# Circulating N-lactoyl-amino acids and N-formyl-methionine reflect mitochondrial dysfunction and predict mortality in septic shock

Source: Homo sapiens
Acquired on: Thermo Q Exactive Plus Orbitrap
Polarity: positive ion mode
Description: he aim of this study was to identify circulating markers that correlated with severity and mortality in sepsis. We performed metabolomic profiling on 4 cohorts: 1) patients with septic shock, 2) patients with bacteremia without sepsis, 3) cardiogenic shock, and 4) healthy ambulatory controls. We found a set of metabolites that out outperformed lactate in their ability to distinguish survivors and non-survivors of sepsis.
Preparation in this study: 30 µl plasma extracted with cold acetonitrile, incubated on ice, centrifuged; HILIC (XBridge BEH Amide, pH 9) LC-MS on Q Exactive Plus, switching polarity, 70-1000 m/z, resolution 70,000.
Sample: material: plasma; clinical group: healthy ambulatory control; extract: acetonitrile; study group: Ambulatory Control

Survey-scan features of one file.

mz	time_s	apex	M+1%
903.423	370	2.2e5	-
961.969	370	2.0e5	-
792.399	370	2.0e5	-
874.402	370	1.8e5	-
710.396	370	1.2e5	-
633.453	371	8.8e5	-
518.965	371	8.3e5	-
704.952	371	8.2e5	28
75.444	371	7.9e5	-
715.456	371	7.9e5	-
520.919	371	7.9e5	-
779.917	371	7.3e5	-
820.919	371	6.7e5	-
797.459	371	6.5e5	-
686.436	371	5.5e5	-
563.431	371	5.4e5	-
728.914	371	4.9e5	-
268.854	371	4.8e5	-
908.483	371	4.6e5	-
515.047	371	4.3e5	-
212.972	371	4.1e5	-
814.500	371	3.7e5	-
973.948	371	3.7e5	-
950.960	371	3.3e5	-
554.999	371	3.1e5	-
868.957	371	3.1e5	-
268.966	371	3.0e5	-
679.514	371	2.8e5	-
481.428	371	2.7e5	-
268.953	371	2.6e5	-
269.064	371	2.4e5	-
187.013	371	1.9e5	-
71.657	371	1.9e5	-
906.972	371	1.9e5	-
308.990	371	1.8e5	-
128.963	371	1.4e5	-
919.963	372	8.9e5	56
854.999	372	8.3e5	-
756.458	372	7.7e5	-
510.449	372	7.2e5	39
186.984	372	7.1e5	-
269.022	372	6.2e5	-
896.001	372	5.8e5	67
727.436	372	5.7e5	-
78.107	372	5.3e5	-
432.980	372	5.2e5	-
704.980	372	4.9e5	-
989.984	372	4.7e5	-
684.925	372	4.5e5	-
333.955	372	4.2e5	-
187.009	372	4.2e5	-
884.020	372	4.1e5	64
891.442	372	3.3e5	96
720.515	372	2.6e5	-
560.981	372	2.3e5	-
518.014	372	2.2e5	-
870.936	372	2.0e5	-
572.962	372	1.9e5	-
334.956	372	1.9e5	-
80.769	372	1.7e5	-
211.960	372	1.2e5	-
720.014	373	8.8e5	-
350.983	373	7.8e5	-
931.942	373	7.6e5	-
105.028	373	7.1e5	-
681.018	373	7.1e5	-
960.964	373	6.5e5	-
802.017	373	6.2e5	61
867.481	373	5.1e5	-
937.002	373	4.8e5	-
84.556	373	4.4e5	-
932.445	373	4.2e5	-
469.447	373	3.7e5	-
780.419	373	3.2e5	-
350.972	373	3.2e5	-
966.024	373	3.0e5	-
360.946	373	2.6e5	-
354.009	373	2.4e5	-
833.901	373	2.3e5	-
788.934	373	2.3e5	-
269.043	373	2.2e5	-
228.984	373	1.9e5	-
785.479	375	7.9e5	-
786.953	375	7.2e5	-
540.972	375	7.0e5	-
742.966	375	5.4e5	-
563.933	375	5.4e5	-
768.438	375	5.1e5	-
943.924	375	5.1e5	-
949.484	375	5.0e5	124
902.922	375	4.7e5	-
809.440	375	4.2e5	154
978.003	375	4.1e5	-
514.967	375	3.9e5	-
87.218	375	3.8e5	-
292.942	375	3.8e5	-
187.081	375	3.6e5	-
226.976	375	3.5e5	-
984.924	375	3.5e5	-
773.998	375	3.1e5	-
824.969	375	3.0e5	-
442.950	375	3.0e5	-
973.446	375	2.7e5	-
93.667	375	2.6e5	-
706.932	375	2.5e5	-
761.518	375	2.2e5	-
600.018	375	2.0e5	-
694.986	375	1.7e5	-
256.300	375	1.2e5	-
128.960	376	3.9e5	-
481.930	376	3.9e5	-
592.953	376	3.3e5	-
415.958	376	2.9e5	-
399.927	376	2.5e5	-
688.958	376	2.2e5	-
474.000	376	2.1e5	-
106.971	376	1.8e5	-
187.033	376	1.4e5	-
460.924	377	7.2e5	-
422.884	377	5.8e5	-
251.952	377	4.6e5	-
356.913	377	4.3e5	-
721.875	377	2.3e5	-
503.008	378	8.6e5	22
568.980	378	4.3e5	-
585.011	378	3.9e5	-
340.882	378	2.8e5	-
548.978	378	2.8e5	-
717.054	379	9.0e5	45
441.034	379	7.7e5	28
739.036	379	5.2e5	54
244.079	379	4.4e5	-
209.073	379	2.8e5	-
192.074	379	2.3e5	-
779.028	379	1.8e5	72
396.987	379	1.6e5	-
445.010	379	1.5e5	-
370.999	379	1.2e5	-
928.980	379	9.3e4	-
161.136	379	7.6e4	-
84.261	379	5.8e4	-
155.043	380	5.7e5	-
151.048	380	4.7e5	-
159.113	380	2.2e5	-
375.005	380	2.2e5	-
262.081	380	1.1e5	-
268.101	380	1.0e5	-
823.018	380	9.8e4	-
78.765	380	9.2e4	-
211.069	380	7.8e4	-
167.048	380	4.9e4	-
124.024	380	4.6e4	-
176.103	382	7.7e5	7
159.076	382	6.9e5	-
165.051	382	3.8e5	-
346.009	382	2.7e5	-
353.023	382	2.5e5	-
217.155	382	2.5e5	-
120.066	382	2.3e5	-
185.032	382	1.9e5	-
109.060	382	1.5e5	-
263.087	382	1.4e5	-
260.074	382	1.2e5	-
81.045	382	1.2e5	-
285.069	382	1.2e5	-
227.064	382	1.1e5	-
367.991	382	9.7e4	-
266.094	382	9.2e4	-
261.076	382	8.6e4	-
331.111	382	8.1e4	-
82.052	382	8.0e4	-
258.110	382	7.2e4	-
330.098	382	5.9e4	-
375.139	382	5.9e4	-
219.097	382	5.8e4	-
271.090	382	5.7e4	-
173.128	382	5.5e4	-
166.086	382	4.9e4	-
340.111	382	4.2e4	-
231.109	382	4.2e4	-
170.056	382	3.8e4	-
372.995	382	3.6e4	-
111.055	383	3.3e5	-
249.119	383	1.9e5	-
379.150	383	1.7e5	-
214.059	383	1.7e5	-
171.096	383	1.2e5	-
324.149	383	1.1e5	-
146.118	383	1.0e5	-
289.071	383	8.4e4	-
115.087	383	6.2e4	-
392.116	384	2.2e5	-
263.124	384	2.1e5	-
395.116	384	1.1e5	-
430.161	384	9.9e4	-
76.076	384	3.6e4	-
157.074	385	2.1e5	-
95.060	385	1.3e5	-
144.102	385	6.3e4	-
524.224	385	4.1e4	-
